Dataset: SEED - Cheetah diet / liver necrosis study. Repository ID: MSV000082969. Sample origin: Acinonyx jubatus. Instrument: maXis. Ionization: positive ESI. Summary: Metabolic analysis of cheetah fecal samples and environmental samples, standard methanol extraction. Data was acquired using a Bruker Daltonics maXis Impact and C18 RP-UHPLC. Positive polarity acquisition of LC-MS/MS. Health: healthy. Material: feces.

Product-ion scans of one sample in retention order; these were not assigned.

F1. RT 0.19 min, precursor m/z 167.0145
mz,intensity
68.983,123
84.082,60
84.960,999
86.993,137
95.060,159
96.068,31
96.987,32
99.029,29
102.970,62
105.002,119
110.009,48
117.040,84
118.037,34
123.014,41
127.024,41
128.019,86
135.051,24
145.035,55

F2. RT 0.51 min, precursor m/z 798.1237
mz,intensity
132.044,38
132.081,37
159.092,21
160.075,895
161.078,97
177.102,999
178.105,105
622.027,33

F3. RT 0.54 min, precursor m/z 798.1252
mz,intensity
132.081,32
159.093,141
160.075,836
161.078,194
166.086,34
177.103,999
178.107,110
188.069,50
210.050,45
388.092,45
622.027,148

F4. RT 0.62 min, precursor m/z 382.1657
mz,intensity
84.960,93
138.023,45
156.034,103
174.043,77
184.029,999
185.032,78
202.039,937
203.042,78
204.044,25
220.050,385
221.053,36
255.101,20
273.117,23
283.096,152
284.099,21
301.108,33

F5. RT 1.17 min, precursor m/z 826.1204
mz,intensity
146.061,25
188.072,342
189.073,39
205.098,184
206.101,24
539.999,21
622.029,999
623.035,160
624.032,29

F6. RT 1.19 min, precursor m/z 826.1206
mz,intensity
146.060,21
188.071,353
189.074,50
205.098,178
206.103,27
249.064,20
622.030,999
623.030,160

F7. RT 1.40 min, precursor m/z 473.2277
mz,intensity
116.072,84
195.078,476
196.083,99
213.086,69
223.071,999
224.074,191
294.146,132
309.124,53

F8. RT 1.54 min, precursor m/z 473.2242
mz,intensity
116.070,143
144.081,411
145.084,35
149.070,37
195.076,658
196.082,97
213.088,36
223.072,999
224.075,230
294.146,141
322.138,123

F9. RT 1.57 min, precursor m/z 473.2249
mz,intensity
116.069,147
136.075,38
144.080,204
161.110,42
166.048,43
195.078,618
196.079,57
213.087,125
223.071,999
224.076,158
294.145,122
322.141,98

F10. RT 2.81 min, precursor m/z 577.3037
mz,intensity
70.066,785
86.096,665
129.103,617
141.067,582
143.123,493
173.094,555
199.109,538
201.125,438
225.121,434
226.116,407
284.123,568
301.150,444
331.198,424
338.175,465
471.222,999
481.220,744
509.237,796
534.257,462

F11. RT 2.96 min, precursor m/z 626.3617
mz,intensity
86.096,42
101.072,41
116.071,32
158.092,74
173.091,28
175.117,41
228.136,26
271.178,53
339.167,118
377.147,25
477.990,32
479.000,32
541.008,91
559.022,45
622.028,44
623.031,999
624.033,292
626.362,627

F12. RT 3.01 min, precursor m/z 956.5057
mz,intensity
187.108,290
273.120,158
286.139,156
328.188,245
371.230,129
385.210,147
399.225,574
400.228,126
459.219,365
470.297,158
498.292,357
626.351,239
683.373,132
752.395,296
753.395,148
770.404,837
771.404,332
956.505,999

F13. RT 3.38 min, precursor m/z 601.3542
mz,intensity
86.096,105
129.102,67
167.072,202
181.050,999
182.052,106
199.180,212
200.186,48
209.080,180
215.137,74
226.082,61
227.176,217
229.119,62
243.131,63
246.147,64
294.146,73
357.176,56
358.165,57
471.245,75

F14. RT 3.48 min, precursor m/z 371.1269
mz,intensity
84.045,47
106.065,46
110.070,57
126.090,33
136.076,37
148.076,319
161.098,33
166.086,999
167.089,147
169.135,37
200.042,54
228.033,64
355.950,39

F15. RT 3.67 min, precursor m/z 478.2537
mz,intensity
85.028,351
110.070,141
120.082,119
126.022,450
131.081,115
144.101,245
149.132,273
166.160,99
167.144,197
195.089,94
213.147,283
231.159,340
269.174,203
302.141,232
320.149,129
355.257,195
356.244,999
357.245,216

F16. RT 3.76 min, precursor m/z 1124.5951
mz,intensity
215.139,635
425.276,572
426.277,165
487.218,103
524.345,133
584.228,161
601.251,113
666.288,148
672.333,103
682.315,119
683.302,612
684.302,247
700.325,956
701.332,392
893.431,104
910.461,466
911.474,200
1124.595,999

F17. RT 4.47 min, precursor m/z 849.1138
mz,intensity
271.060,569
272.065,168
309.009,280
327.017,258
328.023,115
345.028,454
346.027,74
363.040,609
364.043,84
464.285,52
565.069,78
566.065,62
579.060,999
580.064,352
581.076,89
597.067,683
598.079,299
599.073,67

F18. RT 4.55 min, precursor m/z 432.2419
mz,intensity
109.101,49
131.083,40
139.113,62
155.108,58
237.093,39
249.100,168
250.109,49
263.117,63
291.112,316
292.120,48
293.212,76
309.124,999
310.129,118
325.158,52
412.144,54
429.260,446
430.263,250

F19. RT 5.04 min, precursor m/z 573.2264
mz,intensity
99.988,45
164.918,30
166.087,296
251.128,33
283.061,236
284.066,43
291.163,34
339.178,32
395.232,38
448.066,34
448.137,999
449.144,263
450.151,57
498.223,31
512.209,30
529.221,31
571.261,30

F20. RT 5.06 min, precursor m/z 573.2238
mz,intensity
164.913,30
166.087,305
283.060,181
284.064,29
448.142,999
449.144,270
450.142,67

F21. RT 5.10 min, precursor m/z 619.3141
mz,intensity
289.945,75
291.940,44
331.952,100
333.947,51
351.963,59
353.955,49
393.972,200
395.965,42
413.976,141
415.972,113
455.989,187
457.986,80
475.995,213
477.990,363
478.984,41
540.006,999
541.011,84
558.018,400

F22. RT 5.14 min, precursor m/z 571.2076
mz,intensity
124.075,31
283.058,25
383.301,20
402.132,30
430.129,36
431.096,28
432.112,20
446.123,124
447.132,999
448.137,588
449.143,70
450.157,41
571.204,146

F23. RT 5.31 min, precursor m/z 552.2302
mz,intensity
357.279,132
395.226,723
396.230,182
413.237,999
414.243,271
431.247,404
432.255,97
449.259,96
493.193,802
494.198,225
495.197,91
511.205,834
512.206,248
513.203,95
529.214,842
530.217,221
531.216,71
547.222,180

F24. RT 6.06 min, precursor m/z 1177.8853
mz,intensity
339.269,61
357.279,999
358.283,262
359.286,35
375.290,170
376.293,47
393.300,20
767.582,25
785.592,124
786.596,65

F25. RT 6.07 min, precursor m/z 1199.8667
mz,intensity
413.267,422
414.270,111
415.283,999
416.286,260
417.290,38
433.293,133
434.298,38
807.574,180
808.577,94
809.580,24

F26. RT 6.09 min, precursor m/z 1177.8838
mz,intensity
339.269,57
355.263,46
357.279,999
358.283,252
359.285,36
373.275,66
374.277,23
375.290,159
376.293,43
783.577,22
785.592,82
786.593,45

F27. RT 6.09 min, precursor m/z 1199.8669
mz,intensity
413.267,999
414.271,330
415.281,613
416.288,150
417.289,24
433.293,81
434.297,23
805.553,26
807.570,61
808.578,45

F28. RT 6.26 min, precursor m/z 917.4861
mz,intensity
917.491,999

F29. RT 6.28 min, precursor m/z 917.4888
mz,intensity
169.048,42
917.491,999

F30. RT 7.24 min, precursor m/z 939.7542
mz,intensity
339.222,140
340.225,34
345.239,154
357.232,291
358.235,46
375.242,160
376.248,29
639.487,999
640.491,416
641.491,109
643.482,27

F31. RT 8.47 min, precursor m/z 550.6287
mz,intensity
73.048,26
199.133,27
207.034,63
223.066,127
225.045,128
226.044,27
255.237,23
267.000,74
281.051,44
285.009,135
297.083,31
298.343,29
299.061,105
311.301,39
355.070,205
356.071,40
371.101,47
550.629,999

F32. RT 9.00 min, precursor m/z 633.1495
mz,intensity
73.049,22
223.062,38
224.067,19
225.044,17
227.043,18
281.056,20
285.009,19
287.009,36
299.075,26
300.061,23
301.061,36
311.296,21
355.067,62
356.068,39
357.066,125
359.028,17
373.099,29
633.150,999

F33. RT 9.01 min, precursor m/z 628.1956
mz,intensity
73.047,103
149.045,99
223.064,596
224.062,134
225.043,307
267.000,194
281.052,173
285.008,311
286.009,142
297.082,129
299.061,382
300.062,125
341.018,171
355.071,999
356.070,370
357.067,179
359.028,329
371.101,244

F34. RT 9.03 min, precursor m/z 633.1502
mz,intensity
223.062,73
224.067,32
225.062,44
227.044,26
281.049,30
285.013,32
287.005,35
299.066,29
300.060,39
301.060,37
355.069,49
356.070,61
357.067,150
358.070,37
359.026,21
361.027,40
373.097,28
633.149,999

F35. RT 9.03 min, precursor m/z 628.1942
mz,intensity
73.047,100
207.035,99
223.064,456
224.064,89
225.044,195
266.998,138
281.052,139
285.010,439
286.012,123
299.061,397
341.018,132
355.070,999
356.072,317
357.072,158
359.032,216
360.031,114
371.100,242
429.090,98

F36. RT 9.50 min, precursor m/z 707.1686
mz,intensity
223.062,26
225.058,21
269.000,19
285.008,26
287.007,18
299.062,38
301.060,18
343.012,14
355.069,53
356.071,40
357.068,88
358.068,28
359.031,21
361.023,25
371.102,18
373.097,21
431.092,22
707.168,999

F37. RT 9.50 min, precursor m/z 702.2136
mz,intensity
223.065,431
225.044,144
266.998,126
281.052,200
285.009,270
299.062,428
300.063,115
301.061,83
341.017,132
342.018,82
355.070,999
356.071,254
357.067,172
359.028,398
360.031,155
371.101,222
372.102,114
429.092,257

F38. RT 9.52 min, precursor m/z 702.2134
mz,intensity
73.047,132
149.044,95
223.063,441
225.046,208
281.050,174
285.011,297
297.081,107
299.062,504
300.063,114
341.018,231
355.070,999
356.071,354
357.069,182
359.029,352
360.030,115
371.099,216
429.090,234
430.088,112

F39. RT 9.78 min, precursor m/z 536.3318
mz,intensity
253.042,365
254.047,79
281.293,200
282.280,999
283.286,160
299.306,216
300.304,60
309.104,408
310.106,123
327.116,60
363.790,66
365.168,728
366.172,211
383.180,62
408.788,83
421.232,160
426.792,65
499.277,235

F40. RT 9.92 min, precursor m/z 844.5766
mz,intensity
284.811,68
587.549,53
844.581,999

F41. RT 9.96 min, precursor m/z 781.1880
mz,intensity
223.063,72
225.047,27
281.051,31
299.061,49
300.062,28
341.020,29
343.017,42
355.071,142
356.072,107
357.067,151
358.067,48
359.029,70
361.030,35
371.101,49
372.101,48
373.099,38
431.090,47
781.187,999

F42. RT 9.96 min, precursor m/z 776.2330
mz,intensity
223.064,254
225.044,123
281.052,209
285.010,157
297.082,115
299.062,354
300.061,91
341.019,158
355.071,999
356.072,375
357.069,192
359.031,298
360.030,117
371.102,310
372.103,127
373.097,88
429.088,194
430.089,88

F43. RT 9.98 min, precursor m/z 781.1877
mz,intensity
223.062,67
225.064,42
281.049,32
285.010,39
287.009,35
299.062,80
300.065,47
301.060,54
355.071,120
356.067,96
357.069,153
358.069,39
359.028,68
360.030,56
361.027,45
372.103,35
373.103,44
781.189,999

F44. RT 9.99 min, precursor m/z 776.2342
mz,intensity
149.043,91
223.064,282
225.045,103
266.999,166
281.051,235
285.008,170
297.084,104
299.062,375
300.063,100
341.016,108
355.071,999
356.072,399
357.067,222
359.029,360
371.102,274
372.102,181
429.090,184
430.089,126

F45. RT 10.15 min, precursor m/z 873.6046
mz,intensity
588.557,46
873.606,999

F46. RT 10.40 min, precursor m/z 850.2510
mz,intensity
223.063,172
281.051,162
285.010,91
297.083,70
299.064,274
300.063,77
301.060,64
341.017,97
355.071,999
356.070,384
357.068,235
359.030,184
371.101,420
372.106,132
429.088,284
430.093,96
445.121,112
446.122,66

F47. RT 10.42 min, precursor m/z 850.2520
mz,intensity
223.064,237
266.998,85
281.051,146
285.010,176
299.062,281
300.064,96
341.019,125
355.071,999
356.071,292
357.069,167
359.030,286
360.030,88
371.101,396
372.104,107
429.089,234
430.089,92
431.089,86
445.120,105

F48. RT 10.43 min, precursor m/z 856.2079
mz,intensity
190.901,71
223.065,101
285.010,99
299.064,146
300.063,98
355.071,336
356.071,295
357.069,321
358.069,132
359.031,109
359.062,72
361.025,130
371.102,141
372.103,106
373.100,129
431.087,88
432.089,71
856.209,999

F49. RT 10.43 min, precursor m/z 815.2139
mz,intensity
147.066,116
149.045,127
167.056,181
221.084,389
225.046,158
239.096,331
267.003,123
281.053,400
285.009,170
299.062,531
300.064,219
341.018,155
355.070,999
356.073,509
357.069,180
359.028,210
415.038,115
429.086,135

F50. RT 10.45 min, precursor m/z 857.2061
mz,intensity
190.901,108
223.062,43
285.010,40
286.017,35
299.066,45
300.061,35
343.013,47
353.272,37
355.069,62
356.069,68
357.067,121
358.070,85
360.028,56
361.022,80
371.102,34
431.088,32
855.205,999
857.206,730

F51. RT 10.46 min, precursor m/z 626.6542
mz,intensity
124.087,48
289.938,42
291.934,45
299.061,41
354.951,50
355.069,73
394.971,62
458.982,64
477.010,64
479.996,48
541.019,147
542.015,73
623.031,999
624.034,751
625.037,125

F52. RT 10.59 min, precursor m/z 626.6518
mz,intensity
190.901,140
285.009,47
395.969,54
413.981,45
540.000,59
541.012,120
542.016,137
559.015,113
560.016,68
622.038,47
623.033,999
624.034,701
625.035,146

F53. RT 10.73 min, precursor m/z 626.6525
mz,intensity
190.902,96
283.267,52
289.942,47
290.936,53
393.971,62
394.975,60
395.975,62
416.973,76
477.990,72
478.998,117
539.993,67
541.006,142
542.023,83
623.030,972
623.956,59
624.032,999
625.039,161

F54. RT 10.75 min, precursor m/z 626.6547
mz,intensity
124.086,49
190.902,154
330.954,64
355.067,94
393.972,84
396.974,53
456.989,79
457.982,59
478.997,91
541.022,66
542.015,82
559.024,89
622.028,81
623.032,999
623.517,68
624.029,599
625.034,100

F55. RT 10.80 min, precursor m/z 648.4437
mz,intensity
191.898,51
297.280,75
311.122,53
587.545,51
648.438,999

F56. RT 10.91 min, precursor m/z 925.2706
mz,intensity
223.063,182
281.051,145
285.011,175
299.063,265
300.062,95
341.018,125
355.071,999
356.072,313
357.068,220
359.028,262
360.027,126
371.101,384
372.102,166
373.089,105
429.088,330
430.089,141
431.087,96
445.118,146

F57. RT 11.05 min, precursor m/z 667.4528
mz,intensity
107.968,37
284.812,41
311.300,114
389.260,37
667.456,999

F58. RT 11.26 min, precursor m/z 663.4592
mz,intensity
123.042,89
311.297,133
312.300,55
383.146,54
439.201,395
440.206,46
495.267,999
496.269,271
497.264,68
551.327,703
552.326,213
607.389,406
608.392,188
609.384,46
660.624,63
663.458,166

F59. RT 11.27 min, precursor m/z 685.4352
mz,intensity
685.436,999

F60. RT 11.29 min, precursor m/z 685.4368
mz,intensity
683.438,5
685.435,999
